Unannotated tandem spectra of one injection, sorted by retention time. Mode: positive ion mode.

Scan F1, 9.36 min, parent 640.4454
173.0820 4
319.2654 5
322.2795 4
344.8159 5
357.2849 6
360.7515 4
365.7937 7
366.1474 5
375.2913 5
382.8248 5
385.2313 5
415.2519 5
417.3590 5
441.2989 5
445.2901 4
467.3487 4
498.3863 6
511.4497 5
553.4520 4
559.3815 4
569.4628 10
575.1970 5
593.4877 5
608.6472 5
611.4970 5
618.8967 6
620.5892 6
629.4877 6
636.4217 5
637.4261 14
637.5507 8
637.9418 14
638.0815 6
638.4389 5
638.9238 4
640.4377 100

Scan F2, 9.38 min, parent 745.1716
150.1296 11
218.9403 8
221.2005 10
250.1547 11
258.1424 11
288.9918 9
289.1869 9
307.2051 8
342.7121 11
343.2198 9
347.1519 9
351.1183 10
395.3358 10
406.8383 8
420.2503 10
515.3495 8
563.4698 12
571.5031 8
597.8907 10
607.3739 8
629.8076 9
647.4633 9
679.4767 12
698.5584 18
699.5831 9
725.5836 9
737.3417 12
741.5291 40
742.5719 13
742.7729 18
742.9672 18
743.5312 45
745.1774 100

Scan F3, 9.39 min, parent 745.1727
173.1323 7
237.1504 6
265.1229 6
306.8924 5
308.2004 5
334.1980 7
354.2549 5
407.1855 6
456.3208 5
457.3427 6
463.2921 5
503.3082 5
504.2668 6
505.3267 5
527.3284 5
555.2982 6
575.5639 6
613.9902 10
616.5676 5
618.1198 5
631.3763 5
641.4272 5
661.5209 6
669.5958 5
679.9451 5
682.4408 5
683.6570 12
723.5588 6
727.4522 5
741.5101 8
741.9806 7
742.5300 7
742.7213 9
743.2388 6
743.5076 16
745.1735 100

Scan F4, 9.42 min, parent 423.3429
150.0203 11
163.0745 10
185.1354 12
222.7676 5
222.9104 8
242.2728 5
244.8994 10
245.1389 8
245.8980 8
259.0855 4
262.8960 6
263.0097 3
276.1867 4
289.1652 4
301.1128 11
312.1861 5
319.1515 4
320.8735 5
330.8849 9
336.2597 10
337.1460 7
342.8484 10
355.2154 8
356.1291 8
360.8362 6
388.2446 7
394.2465 9
395.1584 5
406.3370 4
418.9363 3
419.2886 5
420.2655 11
420.3531 11
421.2434 11
421.3420 9
423.3464 100

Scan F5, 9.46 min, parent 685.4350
230.0961 54
234.1169 50
249.1777 58
275.1917 58
293.1681 48
295.0923 54
301.1349 42
342.2373 48
351.2019 54
356.2735 48
382.8373 44
394.2338 54
422.7811 44
423.3055 58
469.3427 52
471.3814 48
489.3340 44
518.4801 68
553.3470 68
558.3367 68
560.7795 42
588.3430 44
602.3726 68
614.3062 62
623.5838 42
624.6349 50
628.5284 48
641.5079 42
669.5793 90
680.6216 44
682.1317 58
682.4988 62
682.6514 52
682.9539 60
683.1687 60
683.4586 100

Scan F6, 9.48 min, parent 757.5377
217.1048 4
315.2799 3
322.2027 5
338.0431 4
414.2393 3
419.3017 4
432.3374 5
455.2593 3
469.3215 4
471.3261 3
472.3577 4
488.3615 5
492.3344 4
522.5524 6
537.0784 3
583.4001 4
605.5058 4
608.4113 4
610.5516 5
620.4200 4
625.9101 3
632.4179 4
640.0072 4
647.6904 4
656.8891 5
661.5865 3
666.8109 3
669.4803 3
671.4775 4
731.2785 4
753.5497 11
754.5244 9
754.7401 3
755.0075 9
755.5509 20
757.5401 100

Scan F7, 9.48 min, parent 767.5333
177.9891 6
205.1569 6
263.2061 10
270.2544 6
276.9818 6
293.1681 8
302.1313 6
303.1516 8
307.1672 7
309.0963 6
405.2198 7
435.2547 7
451.8246 6
483.3642 7
488.3703 6
501.3651 7
511.4064 6
525.3394 7
545.3536 7
592.3546 7
620.4835 7
641.9277 6
644.6646 8
658.5566 10
672.7667 6
688.9341 6
744.5080 16
746.1962 6
763.5300 12
764.1896 22
764.5505 10
764.9653 14
765.2623 8
765.5280 16
765.6732 13
767.5370 100

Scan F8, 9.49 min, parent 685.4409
151.1389 22
222.9009 31
231.1223 19
239.2362 27
305.1750 22
307.2163 28
317.1972 21
337.1295 22
338.1485 21
355.1914 28
358.1772 21
448.2679 21
462.4007 21
464.7065 20
469.3174 35
471.3523 35
472.3369 24
474.3896 25
508.1105 28
580.5297 22
581.4208 20
585.4705 25
609.2292 25
641.4595 21
647.5768 24
664.6891 23
667.4366 26
669.5428 22
678.2009 36
681.4586 26
681.9700 33
682.1849 27
682.4542 35
682.6998 43
683.5115 100
683.7007 31

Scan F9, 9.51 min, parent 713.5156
240.9153 6
281.1991 6
317.2184 5
335.1893 5
354.1109 6
357.1162 6
395.2344 6
430.3434 6
453.3842 5
461.7978 5
473.4043 7
498.2340 5
513.3355 5
539.3472 5
551.7886 5
576.8799 6
595.4460 5
603.5936 6
607.3111 5
609.4573 5
613.4762 6
626.9153 6
634.5197 7
665.4077 8
688.9174 8
691.6754 6
699.4786 8
706.2421 5
709.7265 6
710.2118 6
710.4759 27
710.9771 15
711.1379 5
711.6022 19
711.8055 7
713.5156 100

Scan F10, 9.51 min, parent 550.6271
197.0841 5
270.2963 4
277.1622 8
287.1632 7
292.1866 4
298.3557 18
324.3542 6
325.2044 8
331.1981 6
337.1529 13
338.2423 7
340.2736 5
399.2238 4
411.2993 4
421.2212 6
422.8204 4
441.2971 9
442.3314 5
464.2256 5
466.3570 7
469.3215 4
469.4596 5
478.3270 5
483.3172 4
484.3408 4
489.2917 4
501.3651 6
502.3076 5
507.3205 4
513.3696 5
535.4103 4
547.3199 7
547.4856 7
548.3308 12
548.4892 7
550.6304 100

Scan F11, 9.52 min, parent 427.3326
111.0197 9
173.1072 34
188.1190 26
206.1534 21
214.0968 61
215.0994 15
223.1484 21
235.1324 19
237.0620 10
238.1626 28
240.9153 19
243.1666 42
245.1488 21
259.1368 10
263.2475 16
290.7500 26
315.1214 20
329.1363 16
342.8419 23
345.1529 24
353.1399 16
355.3356 13
360.8484 29
367.3102 47
368.3155 39
376.1315 13
382.4507 12
384.3292 71
385.3333 50
396.2489 26
410.3155 100
411.3156 65
412.3117 20
424.2958 21
424.3925 26
425.3923 11

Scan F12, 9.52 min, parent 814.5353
150.1277 48
275.1917 14
329.2288 18
388.1818 13
429.2810 13
530.4510 13
540.2742 13
545.4351 14
547.3699 16
548.3350 13
557.4287 13
558.5325 13
594.3887 15
617.4227 13
724.4429 14
730.4168 14
745.5172 13
749.5433 13
763.0244 13
763.9227 19
769.6541 17
774.7436 20
792.4990 13
793.8095 16
810.3233 17
810.5156 15
810.7344 14
811.0153 14
811.3260 18
811.5753 100
812.0474 33
812.5795 83
812.8601 13
813.0287 16
814.5258 76

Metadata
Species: Cyanobacteria
MS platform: microTOF LC
Preparation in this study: Crude extracts and 75% and 100% MeOH fractions after C8 chromatography; analysed by LC-MS on a microTOF LC instrument.
Sample: material: culture extract; method: microTOF LC; setting: freshwater
Project: Freshwater Cyanobacteria Crudes and Fractions University of Hawaii at Manoa
